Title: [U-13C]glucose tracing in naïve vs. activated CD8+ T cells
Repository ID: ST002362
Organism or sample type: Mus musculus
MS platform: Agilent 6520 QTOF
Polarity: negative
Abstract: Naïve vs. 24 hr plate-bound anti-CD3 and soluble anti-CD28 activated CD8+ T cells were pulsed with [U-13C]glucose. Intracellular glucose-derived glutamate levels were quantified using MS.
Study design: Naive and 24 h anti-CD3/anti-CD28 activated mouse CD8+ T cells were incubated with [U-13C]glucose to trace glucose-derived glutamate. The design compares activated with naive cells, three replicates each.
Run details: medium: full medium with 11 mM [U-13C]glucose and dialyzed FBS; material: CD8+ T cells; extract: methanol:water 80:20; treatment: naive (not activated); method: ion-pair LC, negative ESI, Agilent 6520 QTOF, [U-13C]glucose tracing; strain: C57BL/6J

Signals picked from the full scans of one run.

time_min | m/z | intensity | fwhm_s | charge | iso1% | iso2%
3.94 | 627.032 | 1.1e3 | 5 | - | - | -
3.94 | 316.939 | 1.1e3 | 10 | - | - | -
3.94 | 241.012 | 2.4e3 | 7 | - | - | -
3.94 | 305.014 | 1.8e3 | 10 | - | - | -
3.94 | 385.013 | 1.7e3 | 2 | - | - | -
3.94 | 220.997 | 1.7e3 | 3 | - | - | -
3.94 | 409.017 | 1.6e3 | 11 | - | - | -
3.94 | 451.025 | 1.6e3 | 13 | - | - | -
3.94 | 471.023 | 1.3e3 | 8 | - | - | -
3.94 | 511.025 | 1.3e3 | 6 | - | - | -
3.94 | 559.030 | 1.3e3 | 15 | - | - | -
3.95 | 203.042 | 2.9e3 | 6 | - | - | -
3.95 | 347.010 | 1.6e3 | 2 | - | - | -
3.95 | 407.014 | 1.3e3 | 6 | - | - | -
3.95 | 533.025 | 1.2e3 | 3 | - | - | -
3.95 | 583.030 | 1.2e3 | 10 | - | - | -
3.95 | 589.032 | 1.1e3 | 6 | - | - | -
3.95 | 169.000 | 1.1e3 | 6 | - | - | -
3.95 | 331.012 | 1.9e3 | 6 | - | - | -
3.95 | 337.018 | 1.8e3 | 9 | - | - | -
3.95 | 449.017 | 1.8e3 | 17 | - | - | -
3.95 | 427.023 | 1.7e3 | 10 | - | - | -
3.96 | 253.002 | 2.1e3 | 11 | - | - | -
3.96 | 193.003 | 1.7e3 | 2 | - | - | -
3.96 | 389.016 | 1.4e3 | 19 | - | - | -
3.96 | 219.002 | 1.4e3 | 6 | - | - | -
3.96 | 431.019 | 2.2e3 | 7 | - | - | -
3.96 | 357.008 | 1.8e3 | 4 | - | - | -
3.96 | 469.023 | 1.7e3 | 13 | - | - | -
3.96 | 507.023 | 1.3e3 | 5 | - | - | -
3.96 | 491.020 | 1.3e3 | 4 | - | - | -
3.96 | 275.059 | 1.1e3 | 2 | - | - | -
3.96 | 296.110 | 1.1e3 | 3 | - | - | -
3.96 | 187.043 | 2.5e3 | 2 | - | - | -
3.96 | 245.000 | 2.3e3 | 3 | - | - | -
3.96 | 363.022 | 1.7e3 | 13 | - | - | -
3.96 | 173.028 | 1.6e3 | 2 | - | - | -
3.96 | 303.005 | 1.6e3 | 1 | - | - | -
3.96 | 497.026 | 1.3e3 | 10 | - | - | -
3.96 | 565.033 | 1.2e3 | 14 | - | - | -
3.97 | 145.001 | 3.5e3 | 3 | - | - | -
3.97 | 289.012 | 1.7e3 | 6 | - | - | -
3.97 | 465.023 | 1.4e3 | 10 | - | - | -
3.97 | 547.032 | 1.4e3 | 8 | - | - | -
3.97 | 495.025 | 2.1e3 | 10 | - | - | -
3.97 | 277.002 | 2.0e3 | 4 | - | - | -
3.97 | 353.010 | 1.5e3 | 1 | - | - | -
3.97 | 315.010 | 1.5e3 | 4 | - | - | -
3.97 | 160.060 | 1.4e3 | 5 | - | - | -
3.97 | 453.021 | 1.4e3 | 2 | - | - | -
3.97 | 509.026 | 1.3e3 | 4 | - | - | -
3.97 | 517.022 | 1.2e3 | 5 | - | - | -
3.97 | 239.005 | 1.2e3 | 3 | - | - | -
3.98 | 202.999 | 3.3e3 | 12 | - | - | -
3.98 | 59.013 | 2.6e3 | 15 | - | - | -
3.98 | 355.017 | 2.3e3 | 12 | - | - | -
3.98 | 273.018 | 2.0e3 | 10 | - | - | -
3.98 | 265.006 | 1.8e3 | 8 | - | - | -
3.98 | 305.018 | 1.8e3 | 5 | - | - | -
3.98 | 255.015 | 1.5e3 | 6 | - | - | -
3.98 | 461.023 | 1.3e3 | 10 | - | - | -
3.98 | 207.010 | 1.2e3 | 1 | - | - | -
3.98 | 591.026 | 1.1e3 | 2 | - | - | -
3.98 | 579.035 | 1.1e3 | 8 | - | - | -
3.98 | 241.010 | 2.4e3 | 9 | - | - | -
3.98 | 417.014 | 2.0e3 | 7 | - | - | -
3.98 | 385.008 | 1.5e3 | 2 | - | - | -
3.98 | 479.028 | 1.4e3 | 10 | - | - | -
3.98 | 537.022 | 1.2e3 | 2 | - | - | -
3.99 | 145.005 | 2.8e3 | 4 | - | - | -
3.99 | 401.063 | 2.1e3 | 1 | - | - | -
3.99 | 343.014 | 1.9e3 | 1 | - | - | -
3.99 | 405.017 | 1.8e3 | 8 | - | - | -
3.99 | 225.007 | 1.7e3 | 6 | - | - | -
3.99 | 301.010 | 1.6e3 | 11 | - | - | -
3.99 | 251.011 | 1.6e3 | 9 | - | - | -
3.99 | 489.023 | 1.4e3 | 9 | - | - | -
3.99 | 182.996 | 1.3e3 | 4 | - | - | -
3.99 | 190.075 | 1.2e3 | 4 | - | - | -
3.99 | 567.029 | 1.1e3 | 8 | - | - | -
3.99 | 233.076 | 2.6e3 | 1 | - | - | -
3.99 | 117.011 | 2.5e3 | 9 | - | - | -
3.99 | 287.007 | 1.6e3 | 2 | - | - | -
3.99 | 501.025 | 1.5e3 | 13 | - | - | -
3.99 | 315.003 | 1.4e3 | 3 | - | - | -
3.99 | 477.027 | 1.4e3 | 13 | - | - | -
3.99 | 247.005 | 1.4e3 | 4 | - | - | -
3.99 | 551.035 | 1.2e3 | 3 | - | - | -
3.99 | 511.032 | 1.1e3 | 3 | - | - | -
3.99 | 205.050 | 2.2e3 | 7 | - | - | -
3.99 | 295.015 | 1.6e3 | 1 | - | - | -
3.99 | 257.007 | 1.5e3 | 13 | - | - | -
3.99 | 505.024 | 1.2e3 | 11 | - | - | -
3.99 | 619.030 | 1.1e3 | 9 | - | - | -
4.00 | 343.009 | 1.7e3 | 4 | - | - | -
4.00 | 353.016 | 1.3e3 | 3 | - | - | -
4.00 | 551.027 | 1.2e3 | 12 | - | - | -
4.00 | 277.057 | 1.1e3 | 3 | - | - | -
4.00 | 137.032 | 1.9e3 | 8 | - | - | -
4.00 | 248.999 | 1.9e3 | 3 | - | - | -
